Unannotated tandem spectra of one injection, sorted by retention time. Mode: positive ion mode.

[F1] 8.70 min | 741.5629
masses = [126.0219, 321.2388, 322.2431, 441.2978, 443.3103, 444.3167, 462.2647, 480.2744, 481.2875, 498.2833];
heights = [3, 100, 18, 7, 15, 5, 3, 7, 3, 3];

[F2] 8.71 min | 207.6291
masses = [141.1276, 143.9924, 164.8395, 169.1244, 178.1131, 183.0663, 187.1164, 195.1142, 196.1219, 201.0762];
heights = [14, 9, 14, 23, 42, 10, 100, 14, 57, 11];

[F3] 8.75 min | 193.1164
masses = [105.0676, 135.0426, 143.9747, 147.0823, 167.0196, 177.0893, 191.1207, 193.1130];
heights = [40, 100, 41, 26, 40, 31, 62, 53];

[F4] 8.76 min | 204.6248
masses = [97.9930, 111.1151, 120.0536, 121.1023, 131.0021, 149.0125, 167.0186, 190.0346, 193.1161, 202.0963];
heights = [8, 10, 11, 8, 43, 16, 15, 14, 100, 9];

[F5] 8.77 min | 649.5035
masses = [155.0101, 321.2399, 322.2420, 351.2469, 353.2638, 355.2192, 371.1913, 646.3530, 647.3649, 647.4285];
heights = [6, 100, 23, 9, 17, 5, 3, 10, 5, 4];

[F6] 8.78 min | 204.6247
masses = [111.0783, 131.0023, 149.0107, 167.0199, 184.1093, 192.1347, 193.1155, 193.1973, 195.1112, 202.1251];
heights = [9, 15, 20, 11, 7, 6, 100, 8, 7, 10];

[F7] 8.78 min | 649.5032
masses = [140.0689, 321.2391, 322.2415, 351.2424, 353.2645, 371.1867, 646.3506, 646.4240, 647.4279, 647.4372];
heights = [3, 100, 12, 6, 11, 7, 6, 3, 8, 8];

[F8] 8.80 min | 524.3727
masses = [81.0718, 104.1085, 155.0110, 184.0753, 353.3041, 354.3064, 507.3110, 521.3362, 522.3828, 524.3694];
heights = [16, 31, 26, 62, 100, 36, 15, 15, 22, 98];

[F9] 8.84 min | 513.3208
masses = [155.0088, 184.0723, 341.3051, 342.3071, 421.2750, 477.2935, 495.3024, 510.3911, 511.3481, 511.3963];
heights = [6, 6, 100, 22, 3, 5, 6, 15, 4, 6];

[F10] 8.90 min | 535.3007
masses = [104.1059, 176.9929, 184.0732, 195.0028, 269.0365, 341.3028, 342.3083, 532.3408, 533.3711, 535.3002];
heights = [11, 8, 24, 23, 8, 14, 5, 11, 14, 100];

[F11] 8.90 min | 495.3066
masses = [155.0105, 184.0724, 189.1592, 229.0434, 341.3038, 342.3071, 477.3009, 492.3514, 493.2968, 493.3447];
heights = [35, 49, 22, 38, 100, 38, 40, 37, 27, 62];

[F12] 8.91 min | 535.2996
masses = [104.1077, 184.0715, 195.0020, 213.1217, 341.3036, 517.3931, 532.3521, 533.3488, 533.3765, 535.3014];
heights = [9, 21, 17, 8, 9, 10, 8, 12, 10, 100];

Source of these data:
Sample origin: Mus musculus
MS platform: maXis
Study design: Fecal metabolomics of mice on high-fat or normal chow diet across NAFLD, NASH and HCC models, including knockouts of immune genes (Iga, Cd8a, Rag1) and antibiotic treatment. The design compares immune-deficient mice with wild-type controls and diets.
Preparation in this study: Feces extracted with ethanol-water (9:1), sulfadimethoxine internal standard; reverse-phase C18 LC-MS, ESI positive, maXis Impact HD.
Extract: ethanol-water (9:1)
Antibiotics: none
Strain: FVB
Time: 5 months
Material: feces
Method: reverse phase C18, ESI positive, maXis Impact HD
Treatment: high-fat diet
Health: NASH driven HCC, TGFbRflox/flox
Dataset: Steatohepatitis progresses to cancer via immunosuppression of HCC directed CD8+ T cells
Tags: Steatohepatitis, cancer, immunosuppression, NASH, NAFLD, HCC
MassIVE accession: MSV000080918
